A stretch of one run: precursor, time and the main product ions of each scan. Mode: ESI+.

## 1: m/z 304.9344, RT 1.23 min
120.0807 32
149.0107 35
150.0906 36
180.9503 35
197.1302 40
222.9158 41
223.0079 32
227.2215 32
233.1085 33
233.9017 55
240.8825 43
241.8930 42
245.9029 35
248.8938 39
249.9178 39
263.8995 100
268.9231 34
275.8967 54
277.9985 33
284.8854 40
299.9134 40
303.1184 42

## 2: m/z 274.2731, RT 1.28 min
116.9326 34
134.9405 34
149.0907 36
152.9501 57
158.9241 31
168.9298 26
170.9548 26
176.9460 28
194.9497 36
198.9299 34
198.9607 28
199.1487 42
212.9160 28
220.8803 29
222.0583 31
226.9397 48
229.9519 36
230.9452 39
233.9138 38
234.9508 100
235.9472 35
239.9079 33

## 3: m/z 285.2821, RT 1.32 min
106.8843 48
112.0784 45
134.9427 37
139.1124 61
151.0231 30
159.0638 53
173.9326 53
206.8854 100
206.9140 35
207.8994 45
217.8935 33
234.0420 47
234.9436 39
237.9622 27
239.0473 53
239.8898 38
244.0760 33
244.9406 45
250.9127 48
263.9155 41
270.9147 45
283.2131 33

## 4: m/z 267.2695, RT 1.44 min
118.9242 45
129.1063 45
130.9980 48
135.9334 42
182.9359 43
189.0060 43
198.9247 55
200.9393 50
202.9507 39
211.0891 39
212.9136 36
216.9199 38
216.9432 47
218.8958 43
218.9341 77
223.9210 64
224.9460 44
231.0182 51
231.9321 45
234.9478 100
236.9469 50
236.9753 70

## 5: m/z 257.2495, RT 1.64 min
64.0526 45
101.9018 60
113.0639 52
122.9596 45
124.9770 70
133.9119 53
150.9107 49
158.9971 62
161.9768 48
185.9341 46
198.9211 79
200.9146 48
201.9206 44
204.8962 65
216.9257 49
218.9382 58
218.9725 51
234.9408 57
236.9380 85
244.8721 47
252.9509 88
254.9521 100

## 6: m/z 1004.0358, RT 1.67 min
514.4536 46
764.6874 30
791.2150 17
799.2468 42
805.6981 32
817.3416 13
827.6089 32
863.4531 28
870.5981 21
878.3501 30
925.1965 23
937.8473 18
943.9828 100
944.0230 66
944.9917 30
945.1035 21
964.5613 22

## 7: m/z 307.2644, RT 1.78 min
115.9689 45
152.9551 33
159.0184 34
165.1026 27
182.9221 23
189.1533 15
190.0379 12
213.8749 37
222.8831 17
226.9188 23
230.9365 28
237.8790 23
238.9355 25
240.9288 26
243.9109 33
245.8968 28
248.8843 15
248.9345 26
262.9176 26
263.9037 100
284.9693 29
291.8905 33

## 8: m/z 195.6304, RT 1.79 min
78.1003 24
115.9861 28
116.9305 20
131.0001 19
134.9453 24
135.0488 18
135.1159 20
138.9531 24
140.9504 19
146.9686 17
148.9937 21
149.0135 20
150.1321 15
151.0962 23
156.9604 60
158.9708 21
171.0199 15
174.9711 100
176.9749 16
177.9954 24
178.9759 16
184.9371 23

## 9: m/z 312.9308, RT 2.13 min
45.0442 25
131.0003 25
133.9718 32
140.9164 30
227.8950 31
245.8941 27
248.9350 26
250.9128 31
253.0186 26
258.9025 23
264.8696 30
271.9044 35
273.8988 29
276.8627 33
276.9076 53
276.9521 26
286.9004 28
294.9207 100
295.2136 33
295.9590 27
296.9158 38
299.9105 28

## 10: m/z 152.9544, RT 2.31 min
116.9360 38
117.9308 15
118.9286 36
134.9401 100
152.9523 97

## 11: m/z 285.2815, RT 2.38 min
134.9429 38
152.9528 36
162.9326 39
167.0199 31
169.9761 25
170.9473 17
201.8810 21
212.9251 26
216.9342 42
228.8888 37
234.9512 50
242.8997 30
243.9082 45
244.9380 51
246.8774 32
249.9370 17
255.8921 52
264.9180 41
267.9145 34
269.9159 100
272.8890 30
276.9155 25

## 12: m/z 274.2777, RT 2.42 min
99.0490 40
116.9323 43
131.0025 48
134.9427 71
160.9659 40
171.9343 50
174.9860 53
176.9384 47
177.8947 46
196.1181 34
198.9307 39
212.9168 83
216.9389 53
218.9546 36
226.9460 39
227.0959 49
233.9081 33
234.9474 100
239.9268 37
242.9214 41
256.0234 43
257.2693 43

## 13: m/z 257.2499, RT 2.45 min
116.9285 31
117.9307 39
120.9542 35
127.0893 37
142.9839 34
156.9736 29
183.9080 32
185.9015 40
196.9378 36
198.9145 38
200.9268 34
201.9203 33
218.9348 29
220.9368 29
230.9244 32
234.9387 100
236.9048 46
236.9293 44
236.9520 44
237.9407 33
252.9469 40
254.9486 32

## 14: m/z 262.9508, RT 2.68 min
97.9888 46
103.0534 46
130.0843 48
135.0165 55
139.0818 54
139.9981 61
149.0059 61
152.9527 54
153.8198 53
156.0752 55
161.9514 46
178.0405 47
189.9722 60
198.9357 64
203.0100 53
203.9065 51
212.0638 49
216.9460 100
226.9249 50
234.9501 77
234.9791 49
252.9677 51

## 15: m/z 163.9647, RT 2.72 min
97.9593 47
104.0087 26
104.9948 32
106.9624 39
111.0615 10
115.9661 67
116.9263 23
124.9746 49
125.9862 21
127.9429 44
130.0072 6
133.9783 100
134.9380 24
138.0260 32
139.0044 30
141.0237 29
142.9845 83
143.9916 43
145.9457 37
148.0170 26
159.0136 36
163.9623 55

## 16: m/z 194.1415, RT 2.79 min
112.9876 40
116.9327 36
133.9785 43
134.9371 69
136.9345 57
139.0701 34
140.9576 42
152.9502 38
154.9021 48
163.9622 49
166.1239 35
170.9679 38
174.0925 64
174.9674 100
175.8868 25
178.9147 25
179.0292 47
192.0954 86

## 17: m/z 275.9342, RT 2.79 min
121.0307 25
129.0995 32
143.0028 30
157.0258 27
169.0644 30
179.0691 33
191.9401 28
194.8832 30
198.9637 26
199.1068 28
204.9245 29
212.1449 29
213.0701 28
214.9293 33
216.9138 30
232.9112 26
234.9510 100
235.9413 26
236.9352 30
243.9266 30
257.1096 30
274.2718 55

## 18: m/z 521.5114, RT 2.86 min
231.0907 32
348.9780 25
370.2905 30
389.7922 33
404.4849 63
404.7370 36
421.3457 28
422.2158 26
441.8308 27
442.4916 32
445.8324 31
451.4897 35
454.9158 36
479.1521 29
480.4766 30
482.9867 28
493.2340 26
493.3002 34
497.2486 29
498.4956 100
507.4878 28
507.9976 47

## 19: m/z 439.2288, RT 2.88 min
103.0575 60
143.9176 57
199.1012 54
211.1756 48
215.1408 100
256.1665 69
258.1376 67
275.9266 47
291.8941 49
335.6972 48
342.8814 51
343.8581 45
351.1921 47
352.1945 52
354.1624 63
361.8689 47
364.1198 54
364.9476 55
367.8563 46
381.3369 60
403.2137 49
410.1527 80

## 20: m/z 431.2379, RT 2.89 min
120.0437 51
120.0961 57
143.1146 66
148.0775 94
150.8764 47
180.1000 61
189.0878 49
200.1241 50
201.1411 100
229.1566 63
259.0876 47
271.1634 49
275.1705 48
295.8355 52
301.1100 53
314.8619 52
333.3871 53
345.1761 58
368.3715 48
368.9329 50
390.1770 48
420.2114 52

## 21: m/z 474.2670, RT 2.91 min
129.1355 49
157.0956 47
187.1427 98
201.1185 68
208.0168 48
221.1318 63
227.1767 57
228.1279 49
245.1085 47
263.0984 59
323.6824 58
335.8611 52
336.6989 100
345.7047 52
354.2309 47
358.6900 55
368.8875 52
387.2477 72
426.0455 48
427.8332 49
443.1359 54
459.9778 54

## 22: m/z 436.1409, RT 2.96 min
120.0806 64
198.1115 66
231.0933 64
236.0632 80
250.1629 62
257.1571 61
271.0549 69
299.6859 76
307.2007 75
315.9211 94
320.1491 68
323.8717 64
329.9130 68
357.7861 90
366.8647 81
368.8789 61
370.2171 71
380.0479 71
385.8394 69
386.2341 62
401.1095 68
420.7695 100

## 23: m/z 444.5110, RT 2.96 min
104.0592 51
129.1028 54
136.0769 61
142.1026 60
185.1670 48
197.1217 48
199.1403 100
199.1908 58
213.1534 49
234.1085 47
242.8992 64
248.0377 55
281.8885 73
331.1570 45
339.8346 78
341.1669 47
348.1495 57
370.1291 64
374.3849 51
398.1410 61
402.6742 48
423.2333 51

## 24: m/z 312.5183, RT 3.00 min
129.1030 29
138.0728 17
179.1783 18
187.0707 16
205.1040 21
205.8025 21
206.0908 20
216.0389 19
222.9665 22
227.1117 22
231.1179 18
238.1155 17
250.9441 19
266.8964 17
276.9037 40
277.9225 17
287.1221 16
287.9286 16
294.9158 100
295.9153 21
298.0978 16
304.0787 16

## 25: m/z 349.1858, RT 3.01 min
94.0657 35
120.0812 43
143.0219 41
159.0738 37
165.9062 44
175.1149 42
214.9207 50
232.1137 37
233.9415 41
235.8773 50
236.0728 40
255.0250 34
257.8885 50
284.8353 45
288.8912 35
304.9603 34
307.6825 42
320.8796 50
322.1814 37
322.8779 45
338.8972 41
349.1825 100

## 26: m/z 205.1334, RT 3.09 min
97.9993 49
98.9955 49
104.9561 53
115.9690 61
116.8403 43
130.9797 41
133.9809 54
138.9593 39
140.9765 49
148.9429 52
156.9798 100
157.9769 53
158.0045 37
158.9782 42
163.9700 58
164.9707 56
172.9947 39
174.9773 82
184.9689 45
192.9528 44
198.9345 39
198.9526 46

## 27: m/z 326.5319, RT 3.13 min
93.0479 36
110.0694 38
112.1161 38
120.0829 38
129.1000 100
143.1074 36
193.0355 39
200.1370 41
208.0683 38
209.0938 38
211.1466 51
215.0779 49
232.8777 40
232.9263 38
237.1097 44
260.9154 39
274.9109 42
276.9185 40
284.1214 38
285.2884 41
292.8972 43
310.1011 39

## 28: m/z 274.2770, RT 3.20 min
98.0972 23
117.1264 18
131.0025 21
134.9404 24
144.0800 20
149.9057 18
152.9651 24
158.9284 18
162.9377 19
168.9275 17
187.1048 24
190.9413 21
194.9056 19
198.9339 50
216.9498 21
230.2450 18
230.9426 21
231.8867 18
234.9496 100
235.9536 21
253.9591 18
266.9468 18

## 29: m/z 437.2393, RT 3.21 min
130.0843 10
202.9562 14
205.0983 11
213.1253 13
221.0757 10
225.1308 11
257.1894 11
285.0569 12
305.3806 15
306.8665 10
311.1144 12
323.9116 13
324.0510 12
332.1318 13
333.3581 11
355.1880 13
356.0319 19
376.1732 11
377.9730 12
399.1384 11
406.2027 13
437.2364 100

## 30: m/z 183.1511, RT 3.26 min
88.9500 32
104.9652 40
106.9645 45
108.0410 25
115.9671 34
116.9302 30
120.9500 26
121.9384 32
124.9738 45
126.9525 36
130.9547 29
133.9809 68
134.9485 51
138.9599 25
142.9859 100
143.9821 32
145.0317 26
152.9528 26
154.9765 27
156.9750 28
164.9622 28
174.9886 32

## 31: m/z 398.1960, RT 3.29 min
120.0823 100
131.0365 37
157.1754 38
162.9603 40
166.0828 43
176.0794 50
183.1051 50
200.1409 41
207.0568 46
272.0482 39
293.3535 43
299.9031 43
301.0270 42
333.2195 40
336.8853 42
344.2121 37
345.0355 49
348.8439 37
355.9116 38
369.3759 42
375.1244 47
377.9032 57

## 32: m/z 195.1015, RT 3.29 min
107.9582 21
117.9284 20
122.0173 16
134.9419 40
135.9401 19
137.9721 20
138.8918 11
138.9608 53
140.9575 22
156.9704 51
160.0711 13
170.9584 49
174.9707 100
175.0279 4
193.0659 15

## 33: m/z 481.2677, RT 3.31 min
203.0212 76
203.1374 98
204.0938 80
210.0324 80
223.1445 89
240.9256 83
255.1073 85
329.8265 89
332.1061 85
337.2219 89
354.2549 81
358.8819 78
362.0729 87
380.2381 91
383.8224 94
384.3759 76
403.0975 100
409.3471 72
414.8382 72
443.1523 72
447.0968 76
454.7244 94

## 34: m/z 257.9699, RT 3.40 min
101.0741 37
106.9911 39
108.0884 41
111.0069 48
115.9989 41
124.0402 37
135.9749 63
142.9789 55
160.9883 42
165.1766 36
170.9626 37
187.0256 40
195.9117 45
198.9326 41
200.9236 68
213.9185 58
216.9299 44
234.9409 73
241.9330 44
242.1837 63
252.9493 100
254.9548 66

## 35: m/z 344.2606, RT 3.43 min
110.0785 46
114.0960 50
129.1016 33
151.0645 41
162.0501 39
207.8705 33
214.9147 36
216.0943 33
227.0567 32
234.9616 32
253.8605 50
283.9564 37
291.8906 51
299.2078 43
302.0875 40
304.9427 41
313.1165 76
313.1542 55
314.1493 40
315.1371 34
326.1255 100
327.1627 41

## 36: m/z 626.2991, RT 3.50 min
115.0348 74
173.0861 67
173.1306 61
185.1623 77
219.1486 75
285.1540 66
346.9148 67
359.1383 71
374.6776 80
392.2500 97
400.0923 95
431.3576 100
479.9182 84
492.8360 64
508.8285 69
537.7214 82
540.8669 90
562.7975 66
571.7556 89
581.2877 77
598.3677 77
613.2300 79

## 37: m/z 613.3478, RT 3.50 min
120.0785 14
133.0569 14
152.0806 13
169.0979 14
227.0626 12
230.1149 14
243.1350 12
244.0943 16
350.1415 17
394.3603 14
446.8653 12
459.3167 22
460.4854 13
495.2321 14
497.7760 21
509.3042 17
534.2127 14
539.8774 12
569.2614 13
583.5101 15
594.7825 12
613.3406 100

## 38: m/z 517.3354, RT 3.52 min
112.1099 7
130.0630 10
174.1345 9
187.0830 10
204.1310 9
211.1554 9
215.1176 62
216.1164 23
227.1557 9
266.8801 10
286.1910 100
287.1960 15
335.0889 8
336.8315 8
341.2629 7
342.3698 8
374.6857 8
403.8571 8
427.3439 8
454.8378 9
507.5511 8
517.3287 25

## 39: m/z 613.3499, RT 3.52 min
130.1025 20
159.0688 30
187.1102 26
227.1767 22
230.1331 22
234.1088 26
245.1027 27
253.1038 22
269.8647 35
272.1830 22
392.3527 23
404.4369 36
405.8380 27
441.8474 28
443.2742 28
480.2673 20
490.7898 20
498.9175 23
499.8153 25
546.3068 23
611.3259 22
613.3417 100

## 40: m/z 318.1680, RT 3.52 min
120.0111 65
133.0822 62
159.0838 62
189.1015 54
195.1166 79
198.9526 52
205.1313 82
216.9678 55
224.9100 58
231.9107 66
232.9273 65
248.9442 100
256.2567 93
261.1117 54
273.1584 55
279.9122 58
280.0952 52
280.8947 65
295.1894 59
296.9142 99
300.2892 70
301.2861 41

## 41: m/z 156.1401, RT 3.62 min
83.9427 29
88.9500 18
97.9604 37
106.9636 52
107.9644 21
115.9685 100
116.9262 30
116.9713 12
120.9650 30
124.9746 29
133.9783 59
134.9400 55
138.9270 24
138.9481 30
140.9457 26
142.9800 35
143.1574 15
143.9839 26
145.0771 26
148.9453 28
151.9899 27
152.9464 24

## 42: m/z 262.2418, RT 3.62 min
88.9537 41
102.0845 40
103.0949 42
106.9603 32
113.0827 33
124.9680 39
129.0338 33
132.0973 32
178.1280 32
180.0551 40
198.9327 32
200.2014 100
214.9292 34
216.9462 45
218.9366 40
222.9395 38
226.1734 33
227.0896 32
236.9076 40
246.9896 32
250.8651 40
255.0025 36

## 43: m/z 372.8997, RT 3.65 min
132.0837 45
144.0783 55
225.1069 31
243.0794 37
245.0743 33
246.9773 31
251.1426 34
267.1725 29
271.0750 39
286.9203 41
294.8819 50
300.8996 40
324.1085 38
327.2024 42
329.8918 33
332.6830 32
334.9105 29
336.8753 28
350.8642 31
354.8886 100
355.8818 37
356.8778 83

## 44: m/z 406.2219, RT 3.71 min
135.0444 54
214.9179 79
217.1342 53
250.9348 61
262.3314 57
276.9250 57
284.0171 79
289.1146 61
300.1620 66
300.1999 67
300.9240 88
304.8910 71
306.9853 61
328.8778 53
331.2302 51
338.8938 63
344.8883 74
347.9052 55
359.9271 51
363.2023 70
376.8528 55
377.6834 100

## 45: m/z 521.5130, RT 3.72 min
128.1071 47
208.0830 52
224.0222 62
243.0765 46
272.9582 61
355.8784 44
359.1841 58
366.9227 45
378.9485 47
396.0097 60
399.2500 52
402.7231 53
410.8745 65
425.1679 52
425.3771 53
426.8757 55
427.8584 48
443.1532 45
451.4822 100
498.5759 47
507.9914 48
512.1818 45

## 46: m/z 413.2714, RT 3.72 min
99.0569 41
119.0848 45
123.1318 35
129.0950 42
131.0003 46
246.1156 38
249.0417 38
284.9497 54
291.9080 41
292.8875 35
322.8639 38
336.8917 48
338.8901 47
342.8450 48
343.2134 42
349.3610 36
350.8720 38
352.9764 38
360.8824 36
361.2868 38
370.8775 100
411.3746 45

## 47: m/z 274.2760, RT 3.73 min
95.0501 19
134.9380 22
137.9630 20
140.9175 18
158.9276 20
162.0705 20
170.9577 34
185.1376 19
188.9758 24
198.9274 22
212.0061 18
212.2291 20
216.9368 43
230.2509 18
234.9510 100
239.9360 25
244.9156 18
253.9622 20
256.2603 23
257.2597 20
269.9073 21
274.2731 33

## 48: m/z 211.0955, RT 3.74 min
106.9604 81
115.9689 49
122.9486 40
124.9756 81
125.0971 65
132.9102 39
133.9752 40
134.9423 45
134.9866 52
135.0883 39
142.9804 100
152.0857 46
156.9736 43
158.9710 84
163.9573 49
166.9634 36
168.9714 43
170.9733 55
174.9645 34
175.9846 48
195.9093 35
203.0158 34

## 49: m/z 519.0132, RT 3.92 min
115.0841 41
244.1693 44
352.8195 64
377.0112 45
378.1668 40
404.4973 65
416.8346 47
427.8214 43
434.8603 43
439.7725 48
442.4794 45
451.4894 100
454.0385 38
457.1929 47
463.8128 40
480.4823 43
495.7820 38
498.4818 60
507.4927 45
507.5292 43
516.3044 46
516.7700 51

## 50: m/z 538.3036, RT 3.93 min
227.1680 29
333.1552 36
335.1621 29
352.3751 28
385.3913 31
386.8961 28
428.3976 35
428.8554 32
430.3387 26
438.1265 28
442.4836 49
443.2119 27
446.8560 31
451.4823 32
456.2960 28
464.8629 43
480.4767 45
498.4892 29
507.4888 100
528.0028 30
535.7457 30
538.3044 55

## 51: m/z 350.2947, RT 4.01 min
144.0416 17
146.1158 41
156.1745 32
174.8989 19
200.2056 17
202.2058 20
212.9178 22
221.9072 19
244.1315 21
244.2234 100
244.9277 18
245.2307 39
259.8883 23
279.9252 20
283.8690 20
284.8484 19
288.2511 57
288.8638 21
289.1073 18
301.8972 26
306.8698 22
342.1965 19

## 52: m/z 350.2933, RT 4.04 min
133.0637 19
146.1169 18
167.0686 15
173.1280 18
176.1232 18
188.1016 20
200.1971 30
204.9301 14
233.8987 26
235.8954 21
244.2262 100
287.8878 24
288.2488 17
289.2426 16
294.0182 18
312.3749 18
312.8848 16
315.1370 18
320.1315 16
320.3914 22
330.8858 18
341.2222 16

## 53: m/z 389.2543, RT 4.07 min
133.0959 20
144.0751 23
149.0229 59
194.9776 26
203.0100 20
227.1167 29
237.1159 21
250.0940 30
252.2343 22
256.0168 29
272.8822 19
282.8781 20
300.1995 24
306.9117 21
311.8866 22
316.8554 22
325.2229 26
326.1813 20
346.9001 20
355.8854 24
357.1924 20
389.2502 100

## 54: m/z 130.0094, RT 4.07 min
86.8225 77
89.8677 53
104.3639 60
116.9354 100
120.9235 38

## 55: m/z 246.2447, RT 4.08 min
100.1187 55
107.0797 38
108.0575 38
111.0950 47
124.9725 49
135.0533 48
138.8263 46
173.0470 42
175.9845 40
188.9702 37
191.0291 42
194.9110 53
195.9314 48
200.9437 57
216.9460 38
228.2301 37
230.0818 48
230.9303 100
231.9319 50
232.1227 42
234.9495 52
244.2164 44

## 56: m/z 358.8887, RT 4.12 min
132.1042 53
184.1267 56
189.0741 44
213.0875 47
261.1084 69
271.1273 41
276.9286 54
281.8989 91
300.1651 66
300.2927 51
310.0348 56
312.9062 41
313.2088 57
320.9472 51
321.0327 53
322.8492 37
328.8558 64
329.8930 100
330.9620 63
338.9081 53
345.8674 34
356.9444 63

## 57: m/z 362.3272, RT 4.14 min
149.0085 58
174.9019 50
202.1072 39
212.9165 44
230.9245 44
238.9604 54
246.9025 45
255.2889 39
266.9225 53
278.8818 47
280.9983 45
283.8528 46
284.8993 51
287.1159 39
300.2893 100
301.3140 43
302.8973 44
309.8880 65
310.9218 41
322.0888 42
328.9030 51
336.9121 41

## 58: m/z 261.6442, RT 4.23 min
67.0817 30
114.9880 32
116.1126 33
125.9795 35
133.9762 32
143.9964 28
157.0907 28
162.0020 28
214.9293 32
218.9327 28
218.9633 47
226.9262 60
234.9678 89
236.9016 36
236.9467 68
237.9467 29
244.1441 40
244.9288 100
245.1396 41
250.8936 32
254.9519 29
254.9836 41

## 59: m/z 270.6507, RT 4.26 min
98.0006 67
102.0928 70
105.0620 64
106.0882 75
113.9856 72
130.9978 89
146.9036 67
149.0108 81
150.0054 73
157.0209 73
164.8166 100
167.0687 59
202.9902 67
204.1139 91
205.0698 61
221.0254 69
230.9424 77
232.9143 66
244.1255 88
256.2675 66
260.0072 83
261.1052 73

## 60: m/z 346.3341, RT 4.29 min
166.9454 48
183.0085 59
194.9084 41
220.9605 49
225.0027 45
245.9283 39
252.9141 35
254.0922 52
258.2976 44
259.0750 40
283.0089 35
284.2909 100
285.2821 40
293.1836 59
295.9281 55
296.8766 55
296.9075 43
306.9922 39
308.8804 56
317.8727 46
328.3729 38
344.1720 40

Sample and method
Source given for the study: Bryozoan and Tunicates
MS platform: maXis
Preparation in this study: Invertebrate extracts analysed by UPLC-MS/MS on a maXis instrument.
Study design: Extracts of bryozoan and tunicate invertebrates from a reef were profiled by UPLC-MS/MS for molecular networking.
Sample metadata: method: UPLC-MS/MS, maXis; material: invertebrate extract (bryozoan or tunicate)
Data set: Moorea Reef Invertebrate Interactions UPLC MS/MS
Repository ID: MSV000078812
